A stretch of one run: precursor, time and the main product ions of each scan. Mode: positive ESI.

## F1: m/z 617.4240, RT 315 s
'331.9559': 1
'393.9726': 1
'413.9784': 1
'415.9723': 1
'455.9991': 1
'475.9957': 1
'477.9876': 1
'540.0045': 3
'558.0116': 1
'614.4289': 1
'614.4920': 1
'615.4318': 2
'617.4240': 100

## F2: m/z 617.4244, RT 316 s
'212.9189': 1
'309.2830': 1
'309.9536': 1
'331.9553': 1
'351.9622': 1
'393.9706': 1
'413.9772': 1
'415.9734': 1
'477.9910': 2
'540.0046': 7
'558.0175': 2
'614.4395': 2
'615.4330': 2
'617.4242': 100

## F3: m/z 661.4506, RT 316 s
'133.0838': 2
'155.0963': 1
'166.0902': 1
'221.0791': 1
'309.2803': 2
'337.1062': 1
'455.3474': 1
'643.4509': 1
'657.4448': 1
'658.4621': 3
'659.4346': 3
'661.4501': 100

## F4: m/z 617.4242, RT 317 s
'247.9288': 1
'309.2827': 2
'351.9647': 1
'375.3022': 1
'413.9742': 1
'475.9923': 1
'477.9926': 2
'540.0078': 6
'558.0157': 4
'613.4205': 1
'614.4338': 4
'615.2888': 1
'615.4398': 4
'617.4239': 100

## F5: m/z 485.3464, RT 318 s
'89.0543': 2
'203.1674': 2
'215.1461': 2
'231.2123': 2
'313.2097': 2
'315.1811': 5
'426.2317': 2
'427.3245': 3
'482.2770': 6
'482.3826': 1
'483.2750': 3
'483.3389': 4
'483.3751': 6
'485.3454': 100

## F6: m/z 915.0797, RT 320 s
'166.0874': 2
'177.1089': 2
'188.1015': 2
'283.2660': 4
'284.2709': 2
'601.3112': 16
'602.3101': 4
'881.5778': 2
'882.0614': 2
'912.0904': 12
'912.6039': 12
'913.1016': 9
'913.5464': 1
'915.0801': 100

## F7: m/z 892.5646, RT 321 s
'133.0815': 3
'166.0875': 2
'177.1124': 2
'283.2597': 1
'369.3007': 4
'369.3852': 11
'370.3922': 3
'545.3455': 1
'859.5600': 2
'860.0614': 1
'889.5804': 2
'890.0829': 14
'890.5883': 12
'892.5638': 100

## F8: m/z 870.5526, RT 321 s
'89.0537': 1
'133.0853': 4
'144.0752': 1
'166.0893': 1
'177.1097': 3
'283.2636': 3
'413.3806': 2
'457.3618': 1
'837.5482': 3
'838.0412': 4
'867.5325': 2
'868.0706': 12
'868.5731': 19
'870.5515': 100

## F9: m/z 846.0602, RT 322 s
'89.0549': 10
'133.0835': 28
'166.0875': 8
'177.1091': 11
'188.1028': 15
'221.1390': 9
'232.1254': 8
'283.2628': 16
'815.5340': 23
'837.5428': 7
'842.5391': 7
'843.5966': 16
'844.0825': 10
'846.0619': 100

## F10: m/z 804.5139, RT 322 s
'87.0391': 1
'89.0554': 1
'133.0835': 2
'144.0755': 1
'177.1114': 1
'188.1041': 1
'221.1380': 1
'265.1685': 1
'283.2631': 1
'793.5183': 1
'801.5294': 1
'802.0338': 10
'802.5358': 11
'804.5128': 100

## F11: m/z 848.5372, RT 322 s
'133.0855': 3
'177.1113': 4
'188.1042': 2
'221.1387': 2
'283.2638': 4
'804.5121': 2
'815.5288': 2
'816.0339': 3
'816.5365': 1
'844.5607': 2
'845.5367': 2
'846.0558': 13
'846.5611': 13
'848.5394': 100

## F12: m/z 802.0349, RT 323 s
'89.0560': 18
'133.0829': 24
'144.0755': 13
'166.0889': 15
'177.1107': 19
'188.1021': 14
'199.1252': 6
'221.1370': 11
'283.2628': 15
'313.3107': 10
'377.2215': 6
'793.5173': 9
'799.5634': 14
'802.0344': 100

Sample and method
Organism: Homo sapiens
Mass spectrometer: maXis
Study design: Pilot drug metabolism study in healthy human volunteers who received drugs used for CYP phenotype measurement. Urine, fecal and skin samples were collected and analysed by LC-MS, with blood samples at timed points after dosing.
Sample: clinical group: healthy; material: skin
Dataset: DrugMetabolism
Accession: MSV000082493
